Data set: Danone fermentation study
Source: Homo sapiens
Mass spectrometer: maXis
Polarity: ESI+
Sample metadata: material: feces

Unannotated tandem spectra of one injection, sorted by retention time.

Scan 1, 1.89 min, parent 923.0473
245.9345 : 15
246.9228 : 9
247.9314 : 37
250.9121 : 9
319.9316 : 12
321.9273 : 49
339.9389 : 10
433.9483 : 9
451.9528 : 12
453.9462 : 13
454.9435 : 9
565.9663 : 30
657.9716 : 8
675.9720 : 10
677.9769 : 70
678.9798 : 11
789.9900 : 100
790.9918 : 14

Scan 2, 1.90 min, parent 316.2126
102.0899 : 5
105.0310 : 6
123.1108 : 1
149.0045 : 1
149.0591 : 100
150.0607 : 11
151.0659 : 2
155.1154 : 2
181.0590 : 1
194.0553 : 3
197.0798 : 3
209.0790 : 1
287.7762 : 1
316.2108 : 15

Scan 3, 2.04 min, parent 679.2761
167.0724 : 2
197.0750 : 2
337.1043 : 31
338.1083 : 20
355.1055 : 2
362.3716 : 2
365.1347 : 100
365.1977 : 2
366.1424 : 18
367.1351 : 2
523.1898 : 2
526.6624 : 2
563.6652 : 2
582.1852 : 2
585.5327 : 2
586.1666 : 2
606.3494 : 2
663.2186 : 2

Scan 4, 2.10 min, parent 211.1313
99.0427 : 14
100.0463 : 5
105.0317 : 34
109.0582 : 7
125.9848 : 5
135.0778 : 8
140.0491 : 5
149.0577 : 100
150.0649 : 11
151.0412 : 7
151.0750 : 6
151.1139 : 10
153.0901 : 11
169.1178 : 12
175.0906 : 5
187.1021 : 6
193.1229 : 9
211.1332 : 33

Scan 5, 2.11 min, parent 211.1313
84.9597 : 11
99.0377 : 10
105.0331 : 55
133.0973 : 7
135.0756 : 7
149.0594 : 100
150.0612 : 27
151.1118 : 12
153.0630 : 8
164.0552 : 11
167.0256 : 12
168.1590 : 11
169.9827 : 8
170.1257 : 8
178.0518 : 8
179.0077 : 10
200.2542 : 11
211.1347 : 15

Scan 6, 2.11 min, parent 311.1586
95.0353 : 11
101.0581 : 15
122.0378 : 10
149.0602 : 28
163.0753 : 12
166.9189 : 12
175.0808 : 11
193.0970 : 17
209.1225 : 10
211.9466 : 11
221.0762 : 11
237.1310 : 17
278.0992 : 10
293.1476 : 15
309.1589 : 13
309.1850 : 23
309.2251 : 11
311.1595 : 100

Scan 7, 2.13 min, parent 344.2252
89.0579 : 10
105.0327 : 12
116.9584 : 2
133.0861 : 17
150.0640 : 2
162.9632 : 2
163.0741 : 100
164.0755 : 5
177.1121 : 6
178.1132 : 2
239.1572 : 2
281.1239 : 2
308.0872 : 2
327.2018 : 51
328.2074 : 4
338.1605 : 2
342.0865 : 2
344.2294 : 3

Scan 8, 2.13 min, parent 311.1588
87.0421 : 10
112.0357 : 13
143.0658 : 9
149.0367 : 9
149.0567 : 9
150.9841 : 12
151.0381 : 13
175.1109 : 10
193.0954 : 11
203.0251 : 15
214.0742 : 13
215.0188 : 10
233.1275 : 11
268.9314 : 12
286.0189 : 8
287.0045 : 9
309.1805 : 32
311.1572 : 100

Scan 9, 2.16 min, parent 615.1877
173.0980 : 8
206.0171 : 6
253.9326 : 8
256.1554 : 8
292.1032 : 9
299.1261 : 6
301.0780 : 14
317.9255 : 7
337.1024 : 100
338.1047 : 22
339.1130 : 12
365.1338 : 7
379.1724 : 6
387.0531 : 6
449.1448 : 6
450.9215 : 6
492.1181 : 6
612.2394 : 8

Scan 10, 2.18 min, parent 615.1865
149.0653 : 9
239.0727 : 4
253.0698 : 4
285.0053 : 4
301.0356 : 4
301.0764 : 16
337.1046 : 100
338.1092 : 16
339.1092 : 7
379.1532 : 4
399.0843 : 4
420.1116 : 5
428.0952 : 4
466.9471 : 4
471.2520 : 4
476.0700 : 4
508.0309 : 4
571.0830 : 4

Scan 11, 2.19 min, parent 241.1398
111.0912 : 7
123.0755 : 6
123.1105 : 6
130.0848 : 8
133.1021 : 6
134.1029 : 9
143.9960 : 8
149.0609 : 10
165.0818 : 8
172.0888 : 9
197.1310 : 8
202.0449 : 15
207.1351 : 7
208.0863 : 8
211.1271 : 6
212.0838 : 10
230.9868 : 6
241.1421 : 100

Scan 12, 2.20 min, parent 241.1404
84.0691 : 6
100.0678 : 6
106.0386 : 8
107.0505 : 8
126.0544 : 17
132.0876 : 8
142.0508 : 7
143.1102 : 8
153.0986 : 6
164.0502 : 6
171.1267 : 7
183.0442 : 6
190.9630 : 7
195.1007 : 8
197.0947 : 9
203.0845 : 11
227.0556 : 8
241.1385 : 100

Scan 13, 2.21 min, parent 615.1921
145.0496 : 3
147.0454 : 3
163.0318 : 4
179.0813 : 3
223.0055 : 3
237.2224 : 3
244.1186 : 3
255.0739 : 3
257.0417 : 3
301.0717 : 13
303.0837 : 3
337.1053 : 100
338.1065 : 28
339.1067 : 4
397.1459 : 3
399.0785 : 3
414.0972 : 3
435.0249 : 3

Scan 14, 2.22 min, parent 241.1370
85.1003 : 7
105.0345 : 6
122.0975 : 5
123.1147 : 5
126.0562 : 30
149.0642 : 7
153.0219 : 11
166.0937 : 6
169.0742 : 6
176.9524 : 5
177.1185 : 6
181.0900 : 7
182.9744 : 6
202.1102 : 7
222.9910 : 6
223.0639 : 6
224.1119 : 6
241.1399 : 100

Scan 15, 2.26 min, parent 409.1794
124.0338 : 12
149.0590 : 6
196.0429 : 8
198.0180 : 6
203.0568 : 5
222.0520 : 6
229.1209 : 13
236.1559 : 5
247.1092 : 9
268.0832 : 9
278.1571 : 7
282.0411 : 6
296.1087 : 7
314.0684 : 6
353.2082 : 6
375.1140 : 6
407.1825 : 17
409.1824 : 100

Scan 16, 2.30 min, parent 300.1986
84.0795 : 8
85.0622 : 7
95.0859 : 11
105.0345 : 8
123.1143 : 6
143.0930 : 25
159.0685 : 6
169.0897 : 6
193.1126 : 5
193.1402 : 31
202.1034 : 17
212.0948 : 6
216.1231 : 17
227.1449 : 9
245.1457 : 10
250.1566 : 25
251.1528 : 9
300.1980 : 100

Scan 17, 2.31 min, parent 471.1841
116.0663 : 8
123.0443 : 8
149.0574 : 17
193.0770 : 9
195.0146 : 8
261.1052 : 14
280.1328 : 11
297.0567 : 7
303.2166 : 7
322.1526 : 8
331.2166 : 9
337.0949 : 18
463.0373 : 8
468.2287 : 17
469.1198 : 9
469.1892 : 20
469.2601 : 9
471.1841 : 100

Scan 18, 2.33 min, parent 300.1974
102.0922 : 9
111.0787 : 8
130.1248 : 10
143.0965 : 19
151.0761 : 11
157.1255 : 10
159.0911 : 11
166.0280 : 9
193.1342 : 33
200.1503 : 8
202.1119 : 13
216.1167 : 9
234.1772 : 9
245.1459 : 9
250.1488 : 14
264.1850 : 8
269.0903 : 10
300.1974 : 100

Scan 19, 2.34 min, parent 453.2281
134.0906 : 11
181.0485 : 10
188.1041 : 13
203.0806 : 10
268.0944 : 11
285.0685 : 11
293.1485 : 12
295.0340 : 10
300.1168 : 9
311.1555 : 10
312.0971 : 9
362.0652 : 12
371.2041 : 12
421.8897 : 10
435.2050 : 12
436.2210 : 23
451.2044 : 15
453.2260 : 100

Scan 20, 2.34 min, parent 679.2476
127.0761 : 2
247.0234 : 2
257.0688 : 2
275.1872 : 2
311.0572 : 2
337.1056 : 37
338.1068 : 12
365.0363 : 2
365.1350 : 100
366.1377 : 23
367.1456 : 3
368.1540 : 2
423.1585 : 2
426.9100 : 2
443.2756 : 2
453.3098 : 2
468.8778 : 3
514.1404 : 2

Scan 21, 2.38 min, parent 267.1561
116.9918 : 6
121.0651 : 5
138.0640 : 5
145.9917 : 6
162.0588 : 6
165.0526 : 6
175.1278 : 7
181.1196 : 5
190.0284 : 6
190.0940 : 6
201.0309 : 6
218.0464 : 6
221.0474 : 7
245.0706 : 10
248.0624 : 10
249.0967 : 5
249.1501 : 14
267.1532 : 100

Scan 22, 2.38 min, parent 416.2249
84.0793 : 6
89.0577 : 18
123.1141 : 12
129.0934 : 6
149.0578 : 14
159.0630 : 16
202.1055 : 12
203.1098 : 11
216.1243 : 30
218.1241 : 7
246.9899 : 5
267.0521 : 6
290.1426 : 13
291.1410 : 7
293.0823 : 5
336.1700 : 6
388.2829 : 7
416.2268 : 100

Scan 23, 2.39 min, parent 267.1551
95.0895 : 5
99.0404 : 4
111.0960 : 4
153.0757 : 4
178.9977 : 9
194.9603 : 4
209.1115 : 5
211.1438 : 4
223.0818 : 4
231.0287 : 5
233.0908 : 4
239.0777 : 4
243.0539 : 5
246.0921 : 5
249.0489 : 4
249.1510 : 5
251.1747 : 5
267.1553 : 100

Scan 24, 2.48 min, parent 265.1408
105.0247 : 16
116.0676 : 17
145.9910 : 16
163.0416 : 16
164.1122 : 20
167.1519 : 17
179.0046 : 25
207.0950 : 100
213.1113 : 17
214.0466 : 17
215.0264 : 16
246.1481 : 17
247.0264 : 26
247.1371 : 22
249.0623 : 28
249.1050 : 34
250.0406 : 18
263.0908 : 19

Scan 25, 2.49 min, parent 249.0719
95.0489 : 8
115.0764 : 7
131.0856 : 6
151.0265 : 8
167.0962 : 6
169.0472 : 7
171.1033 : 7
197.0144 : 6
202.1115 : 11
213.1043 : 7
216.0285 : 8
218.0928 : 8
220.0816 : 6
221.0947 : 7
231.0552 : 10
241.0878 : 6
246.0784 : 7
249.0716 : 100

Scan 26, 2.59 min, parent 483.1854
160.9873 : 6
163.0609 : 6
170.0470 : 5
185.9063 : 8
205.0889 : 10
206.0961 : 5
221.0455 : 5
267.1513 : 14
303.1258 : 10
322.1380 : 6
339.1462 : 7
379.1293 : 7
423.1614 : 5
423.2254 : 5
446.3153 : 5
464.2385 : 5
481.1812 : 8
481.2610 : 100

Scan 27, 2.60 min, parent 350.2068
123.1147 : 27
126.0517 : 12
143.0938 : 52
145.0484 : 25
153.0519 : 18
159.0520 : 12
197.0137 : 10
202.1078 : 35
216.1193 : 29
243.1400 : 37
250.1550 : 100
276.1718 : 13
277.2013 : 11
284.1953 : 10
340.6872 : 14
340.7179 : 15
348.1653 : 15
350.2049 : 68

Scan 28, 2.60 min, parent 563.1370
89.0620 : 15
107.0726 : 10
133.0843 : 11
149.0539 : 8
164.0659 : 8
173.0723 : 10
305.1077 : 9
334.1104 : 9
337.1030 : 100
338.1075 : 20
365.1351 : 10
387.1343 : 9
433.4748 : 12
543.2974 : 29
544.2845 : 9
560.3293 : 21
561.2424 : 11
563.1403 : 72

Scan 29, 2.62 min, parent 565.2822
124.0735 : 3
170.0821 : 5
180.0816 : 4
181.0483 : 6
215.0201 : 4
252.1378 : 4
277.1001 : 4
302.0718 : 4
314.0164 : 5
323.1465 : 4
337.0580 : 3
337.1055 : 60
338.1060 : 17
395.0857 : 5
470.0982 : 4
481.2728 : 4
519.7606 : 3
565.2848 : 100

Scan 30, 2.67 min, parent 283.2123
77.0218 : 4
105.0387 : 5
112.0577 : 5
112.0854 : 100
113.0858 : 7
123.0400 : 8
123.1137 : 6
147.0647 : 6
147.1198 : 4
156.0108 : 12
189.0848 : 4
195.1080 : 4
221.1554 : 6
251.1186 : 7
254.2884 : 5
267.0436 : 5
273.0809 : 6
283.2130 : 66

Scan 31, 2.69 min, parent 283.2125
97.0982 : 3
112.0855 : 97
123.0395 : 3
125.1017 : 3
141.1201 : 4
149.1360 : 3
166.1258 : 3
171.0256 : 3
195.0528 : 3
201.0960 : 5
215.0230 : 4
251.1289 : 3
256.8317 : 6
257.0960 : 3
264.1654 : 6
265.1490 : 5
267.1432 : 4
283.2111 : 100

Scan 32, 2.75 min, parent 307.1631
83.0844 : 18
84.0791 : 14
87.0452 : 14
106.0356 : 16
113.0997 : 15
123.0656 : 14
124.0747 : 14
138.0913 : 40
164.0707 : 100
180.1008 : 92
181.0461 : 19
182.0875 : 25
183.0817 : 27
224.0387 : 14
237.0268 : 14
277.2930 : 14
289.1534 : 14
305.1190 : 15

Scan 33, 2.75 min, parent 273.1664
91.0538 : 5
109.0349 : 5
123.1125 : 5
124.0755 : 6
149.0785 : 5
162.9727 : 7
165.0092 : 10
183.0495 : 5
189.0148 : 6
210.1004 : 7
215.0271 : 5
230.0842 : 7
237.0965 : 8
250.0129 : 6
257.0917 : 5
261.0971 : 6
263.1479 : 6
273.1670 : 100

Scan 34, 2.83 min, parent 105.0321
77.0372 : 19
78.0443 : 2
95.0476 : 22
105.0331 : 100

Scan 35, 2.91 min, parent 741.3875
167.0744 : 2
181.0485 : 3
182.0858 : 3
191.0679 : 2
214.0918 : 2
221.1532 : 2
280.1052 : 2
342.6552 : 2
383.1966 : 2
439.0697 : 2
449.2047 : 2
473.2299 : 2
533.1230 : 2
617.4464 : 2
721.4190 : 2
737.4478 : 2
739.4471 : 2
741.3856 : 100

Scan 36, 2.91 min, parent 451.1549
162.0822 : 11
176.0419 : 11
178.0475 : 8
219.0198 : 8
223.1380 : 14
225.0648 : 11
233.0732 : 12
239.1006 : 8
255.3089 : 9
259.1403 : 9
343.1296 : 14
388.1439 : 10
404.9953 : 9
409.6536 : 10
427.6866 : 12
433.2056 : 9
442.6673 : 20
451.1555 : 100

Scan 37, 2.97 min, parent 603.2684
171.0343 : 2
180.1046 : 3
181.0476 : 2
209.0465 : 2
227.0584 : 14
245.0682 : 26
246.0718 : 3
263.0804 : 39
264.0858 : 2
267.0723 : 2
305.1835 : 2
337.1027 : 3
365.1383 : 2
415.1012 : 3
415.1645 : 100
416.1672 : 21
417.1643 : 4
433.1730 : 5

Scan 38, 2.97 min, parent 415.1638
149.0589 : 12
153.0207 : 10
163.0358 : 7
171.0347 : 5
181.0541 : 6
199.0665 : 8
209.0477 : 5
225.1166 : 5
227.0588 : 20
237.1333 : 6
245.0689 : 55
246.0730 : 6
246.1054 : 6
263.0797 : 60
264.0839 : 8
265.0829 : 6
413.2166 : 6
415.1645 : 100

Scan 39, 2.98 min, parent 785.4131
181.0481 : 3
286.1452 : 2
359.1127 : 3
365.1428 : 5
443.1395 : 3
445.1815 : 16
445.2324 : 2
446.1845 : 9
472.0502 : 2
473.1436 : 2
545.3282 : 3
563.6223 : 3
578.7718 : 2
702.5260 : 3
781.4552 : 4
782.4758 : 8
783.3566 : 3
785.4149 : 100

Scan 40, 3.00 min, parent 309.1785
83.0126 : 6
83.0840 : 15
86.0939 : 6
105.0230 : 6
126.0877 : 63
137.0517 : 9
153.0458 : 6
166.0844 : 22
184.0976 : 8
204.1031 : 7
211.1422 : 9
271.1756 : 7
280.0745 : 7
291.1690 : 100
292.1695 : 41
301.1459 : 8
307.1195 : 11
307.1494 : 57

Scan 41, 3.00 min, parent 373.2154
89.0586 : 100
110.1075 : 14
121.1019 : 15
133.0860 : 70
134.0845 : 15
144.0786 : 35
149.0603 : 37
151.1468 : 14
166.0877 : 51
175.1451 : 11
177.1145 : 14
188.1016 : 31
193.1564 : 23
211.1664 : 51
232.1261 : 22
251.0844 : 12
265.1576 : 18
283.1671 : 11

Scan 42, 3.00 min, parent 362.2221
80.0537 : 29
87.0452 : 8
89.0584 : 100
90.0641 : 9
102.0664 : 36
105.0316 : 13
124.0801 : 31
133.0835 : 57
146.0923 : 15
155.0965 : 41
163.0763 : 47
164.0788 : 10
164.1055 : 7
177.1124 : 46
215.0264 : 8
283.1643 : 11
302.1012 : 8
331.0425 : 10

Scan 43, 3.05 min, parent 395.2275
89.0589 : 100
133.0850 : 72
134.0915 : 11
144.0736 : 23
155.0962 : 9
166.0890 : 39
167.0678 : 12
177.1114 : 58
180.1036 : 21
181.1080 : 12
188.1030 : 14
195.1178 : 13
210.1183 : 9
221.1346 : 14
232.1277 : 15
291.0616 : 9
306.1866 : 14
384.2256 : 10

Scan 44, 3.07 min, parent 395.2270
89.0568 : 100
90.0612 : 11
102.0676 : 11
133.0838 : 69
144.0748 : 33
155.0990 : 26
166.0899 : 44
177.1127 : 40
180.1013 : 13
188.1027 : 23
199.1239 : 12
221.1314 : 15
257.1192 : 11
305.1857 : 12
309.1884 : 12
364.1929 : 11
384.2296 : 10
393.1891 : 11

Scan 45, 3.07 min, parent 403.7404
89.0599 : 100
117.0883 : 39
133.0872 : 62
144.0775 : 40
149.0592 : 41
163.0705 : 59
177.1098 : 61
181.1131 : 31
210.1167 : 36
232.1265 : 41
240.1251 : 34
254.1489 : 47
279.1323 : 34
381.1939 : 37
384.2325 : 36
387.2025 : 33
393.2445 : 46
395.1934 : 38

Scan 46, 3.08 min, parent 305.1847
79.8694 : 5
95.0823 : 8
120.0794 : 7
124.0750 : 13
126.0867 : 5
137.0465 : 8
138.0903 : 27
163.1086 : 6
166.0849 : 39
180.1012 : 100
181.1026 : 18
232.1214 : 6
245.1261 : 9
245.1613 : 15
246.1243 : 5
287.1389 : 34
288.1450 : 5
305.1890 : 73

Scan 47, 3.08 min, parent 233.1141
74.9861 : 6
79.0508 : 4
84.0805 : 4
105.0299 : 12
115.1202 : 6
119.0805 : 5
124.0722 : 4
163.0686 : 5
174.0990 : 4
178.9998 : 4
179.0225 : 6
191.0532 : 5
193.0396 : 4
201.0355 : 5
209.0638 : 9
215.0101 : 4
221.0747 : 5
233.1145 : 100

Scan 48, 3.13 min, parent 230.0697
77.0379 : 3
95.0490 : 2
100.9914 : 3
105.0322 : 65
106.0371 : 7
149.0593 : 17
150.0617 : 13
160.9896 : 6
163.0273 : 9
179.0013 : 13
181.0370 : 6
197.0116 : 25
198.0144 : 3
207.0531 : 3
215.0223 : 33
216.0271 : 2
225.0658 : 6
230.0699 : 100

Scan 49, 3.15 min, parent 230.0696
77.0371 : 3
95.0481 : 2
105.0320 : 63
106.0357 : 8
145.0141 : 2
149.0585 : 19
150.0630 : 12
160.9901 : 8
163.0261 : 9
179.0014 : 12
181.0366 : 6
197.0118 : 23
198.0140 : 2
207.0548 : 7
215.0224 : 37
216.0230 : 2
225.0645 : 6
230.0699 : 100

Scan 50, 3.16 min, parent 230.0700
77.0363 : 2
105.0318 : 56
106.0357 : 4
145.0166 : 3
149.0589 : 12
150.0623 : 16
160.9906 : 9
163.0246 : 3
179.0003 : 12
181.0376 : 6
197.0121 : 21
198.0196 : 4
207.0526 : 11
212.1006 : 2
215.0232 : 35
216.0225 : 3
225.0646 : 7
230.0701 : 100

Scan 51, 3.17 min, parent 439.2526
89.0582 : 22
90.0603 : 3
133.0844 : 28
144.0753 : 10
149.0566 : 3
155.0919 : 3
166.0884 : 16
177.1110 : 20
188.1036 : 10
221.1375 : 6
232.1305 : 5
233.0773 : 100
254.1479 : 3
283.0193 : 4
334.0979 : 3
428.2596 : 3
437.2357 : 5
439.2534 : 4

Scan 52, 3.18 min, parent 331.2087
105.0338 : 7
106.0351 : 4
147.0451 : 3
149.0595 : 100
150.0614 : 4
181.0513 : 3
197.0094 : 3
230.0723 : 11
255.1123 : 5
267.0572 : 4
301.1147 : 3
311.0622 : 3
315.1117 : 3
321.0554 : 3
329.1469 : 6
329.1932 : 7
329.2563 : 4
331.2093 : 99

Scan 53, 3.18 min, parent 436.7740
89.0581 : 100
105.0331 : 18
124.0776 : 21
133.0866 : 87
155.0971 : 39
166.0912 : 41
171.0652 : 18
177.1098 : 38
188.1017 : 35
208.1363 : 15
221.1369 : 45
233.0742 : 22
234.0863 : 17
254.1424 : 16
283.0233 : 26
428.2592 : 28
435.2358 : 24
435.2728 : 16

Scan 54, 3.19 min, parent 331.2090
90.0526 : 2
105.0315 : 7
140.1121 : 3
141.0703 : 2
149.0589 : 95
149.0982 : 2
151.0974 : 3
196.0108 : 2
212.1069 : 2
230.0706 : 5
240.0944 : 3
259.1501 : 2
279.1960 : 2
282.1395 : 3
301.1061 : 3
329.1528 : 6
329.1898 : 7
331.2070 : 100

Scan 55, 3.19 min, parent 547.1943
126.0884 : 1
180.0981 : 1
181.0507 : 1
233.0771 : 13
234.0845 : 2
289.1475 : 1
335.1244 : 1
337.1039 : 100
337.1973 : 2
338.0553 : 1
338.1082 : 16
339.1070 : 5

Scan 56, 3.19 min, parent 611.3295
89.0573 : 7
180.1027 : 6
261.1265 : 6
305.1647 : 6
307.1627 : 10
343.1599 : 6
349.1714 : 7
393.2108 : 6
397.0731 : 6
399.0751 : 21
417.0887 : 13
486.2569 : 17
600.3266 : 9
600.8314 : 7
608.3243 : 45
608.8203 : 22
609.3251 : 23
611.3253 : 100

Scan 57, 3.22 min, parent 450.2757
80.0525 : 21
87.0425 : 13
89.0586 : 79
102.0661 : 13
126.0969 : 6
133.0847 : 100
134.0885 : 10
146.0950 : 7
155.0970 : 10
164.1031 : 8
168.1031 : 8
177.1122 : 47
190.1262 : 10
199.1275 : 18
221.1360 : 8
243.1495 : 15
326.1323 : 5
348.1190 : 5

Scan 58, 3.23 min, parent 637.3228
180.0996 : 3
271.1437 : 9
284.1513 : 5
285.1579 : 7
299.1766 : 4
329.1485 : 3
343.1650 : 41
344.1714 : 72
345.1768 : 13
469.2589 : 12
470.2590 : 4
512.2384 : 9
513.2415 : 3
633.3408 : 3
633.8400 : 11
634.3528 : 5
635.3066 : 4
637.3228 : 100

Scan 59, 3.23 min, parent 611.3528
89.0573 : 44
133.0841 : 37
144.0821 : 11
166.0861 : 13
177.1129 : 13
337.1065 : 15
343.1680 : 36
345.1796 : 50
367.0405 : 11
403.1034 : 11
408.2246 : 16
468.2458 : 17
469.2461 : 20
486.2567 : 11
525.2916 : 24
593.3330 : 29
608.2964 : 14
611.3476 : 100

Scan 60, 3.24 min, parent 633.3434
89.0582 : 29
133.0838 : 14
181.0490 : 20
211.1231 : 9
243.1194 : 8
323.1986 : 8
327.1981 : 12
343.1641 : 43
344.1721 : 39
437.2354 : 10
469.2514 : 12
525.2855 : 8
622.3400 : 18
622.8604 : 12
630.3300 : 40
630.8348 : 23
631.3361 : 14
633.3378 : 100

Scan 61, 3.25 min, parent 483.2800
89.0578 : 100
133.0862 : 73
144.0765 : 39
155.0977 : 17
166.0869 : 56
177.1116 : 43
178.1243 : 9
188.1005 : 32
210.1141 : 30
221.1369 : 37
232.1259 : 22
254.1418 : 13
275.1315 : 16
343.1807 : 9
361.1879 : 22
391.1973 : 12
435.2175 : 11
437.2351 : 12

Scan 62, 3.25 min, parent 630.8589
89.0568 : 79
133.0865 : 100
164.1046 : 37
177.1101 : 39
218.9722 : 43
289.1573 : 37
305.1569 : 54
321.1528 : 50
321.2217 : 38
335.1874 : 48
347.0214 : 44
423.1284 : 71
509.1829 : 51
622.3439 : 78
622.8499 : 71
627.3358 : 40
628.3439 : 54
629.3076 : 41

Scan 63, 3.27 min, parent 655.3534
87.0419 : 7
89.0584 : 15
133.0877 : 6
149.0596 : 5
177.1093 : 6
335.1795 : 5
337.1047 : 64
338.1054 : 39
339.1115 : 12
349.1902 : 5
525.2830 : 5
622.3479 : 5
644.3594 : 11
644.8620 : 12
652.3444 : 24
652.8472 : 25
653.3344 : 12
655.3555 : 100

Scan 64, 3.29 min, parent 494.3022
80.0532 : 23
89.0584 : 77
102.0658 : 22
124.0790 : 18
133.0846 : 100
134.0887 : 12
146.0946 : 20
155.0985 : 28
177.1111 : 70
180.1009 : 9
199.1263 : 24
215.0192 : 7
221.1399 : 22
243.1483 : 16
265.1699 : 7
474.3561 : 17
483.7778 : 7
491.2636 : 16

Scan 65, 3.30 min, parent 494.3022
80.0542 : 6
87.0419 : 8
89.0585 : 42
102.0637 : 4
128.0706 : 9
133.0837 : 37
155.0976 : 19
175.0964 : 4
177.1099 : 21
199.1258 : 15
221.1376 : 13
243.1512 : 5
299.2337 : 5
327.1739 : 4
474.3582 : 100
475.3637 : 18
476.3620 : 8
491.2609 : 4

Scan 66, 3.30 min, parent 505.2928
80.0527 : 12
87.0422 : 15
89.0584 : 87
90.0665 : 16
133.0866 : 100
144.0770 : 19
155.0963 : 13
177.1098 : 63
180.1028 : 21
188.1018 : 24
199.1262 : 23
210.1177 : 33
221.1363 : 18
232.1269 : 20
243.1485 : 17
254.1443 : 42
419.2254 : 12
435.2347 : 14

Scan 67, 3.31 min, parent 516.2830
89.0577 : 16
133.0846 : 11
144.0773 : 7
166.0881 : 7
189.0454 : 4
193.1553 : 3
210.1149 : 11
211.1706 : 10
254.1403 : 6
276.1581 : 5
277.1005 : 4
305.1225 : 4
505.2946 : 16
505.8031 : 5
513.2764 : 12
513.7700 : 6
514.2823 : 5
516.2837 : 100

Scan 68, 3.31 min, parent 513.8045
89.0577 : 100
133.0849 : 53
175.0949 : 40
177.1130 : 29
180.1029 : 39
181.0449 : 26
188.1029 : 52
200.1129 : 25
211.1686 : 25
232.1293 : 28
239.1320 : 26
251.1314 : 28
254.1439 : 59
482.7649 : 23
494.3070 : 53
495.2949 : 25
505.2921 : 99
505.8041 : 33

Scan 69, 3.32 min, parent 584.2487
108.0855 : 8
123.0419 : 9
124.0375 : 43
184.0716 : 16
224.1300 : 8
268.0813 : 100
268.1560 : 7
269.0761 : 12
281.1580 : 8
286.0948 : 20
315.0845 : 7
321.1852 : 8
337.1061 : 8
343.1607 : 14
393.0981 : 14
513.2141 : 7
581.3629 : 16
584.2417 : 53

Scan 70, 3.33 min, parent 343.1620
79.0535 : 3
105.0330 : 34
106.0391 : 3
131.0838 : 3
143.1061 : 4
149.0555 : 3
163.0743 : 100
164.0771 : 14
202.0846 : 6
215.0176 : 3
219.1415 : 4
252.0446 : 3
264.0985 : 3
299.1367 : 3
315.0475 : 3
316.0484 : 3
327.1505 : 3
343.1644 : 92

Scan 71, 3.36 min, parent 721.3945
89.0560 : 7
133.0851 : 11
177.1089 : 15
181.0505 : 10
183.1162 : 5
206.1268 : 5
284.1812 : 5
453.0295 : 5
472.2068 : 7
473.2014 : 8
710.4047 : 24
710.9064 : 15
711.4049 : 10
711.9068 : 7
718.3856 : 34
718.9052 : 29
719.4114 : 16
721.3923 : 100

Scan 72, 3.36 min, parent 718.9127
89.0580 : 46
133.0842 : 45
181.0501 : 89
233.0717 : 31
305.1630 : 26
327.1731 : 28
375.1981 : 27
419.2230 : 25
437.2398 : 24
463.2547 : 23
472.2070 : 31
569.3165 : 24
707.9332 : 24
708.4233 : 30
710.3994 : 100
710.9102 : 28
711.4125 : 32
718.9120 : 68

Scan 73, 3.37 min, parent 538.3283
80.0540 : 8
87.0443 : 12
89.0580 : 55
102.0676 : 10
107.0667 : 8
133.0847 : 100
146.0937 : 8
155.0989 : 25
164.1059 : 9
177.1113 : 75
199.1242 : 24
221.1380 : 47
233.0816 : 6
243.1495 : 19
265.1602 : 8
325.1199 : 7
326.1339 : 5
337.1041 : 18

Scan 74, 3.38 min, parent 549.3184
87.0415 : 3
89.0575 : 23
133.0862 : 27
166.0871 : 7
177.1125 : 8
188.1031 : 6
199.1319 : 3
210.1142 : 10
221.1359 : 4
232.1275 : 4
233.0812 : 12
234.0800 : 3
254.1467 : 9
276.1568 : 7
337.0539 : 4
337.1040 : 100
338.1086 : 19
546.8448 : 4
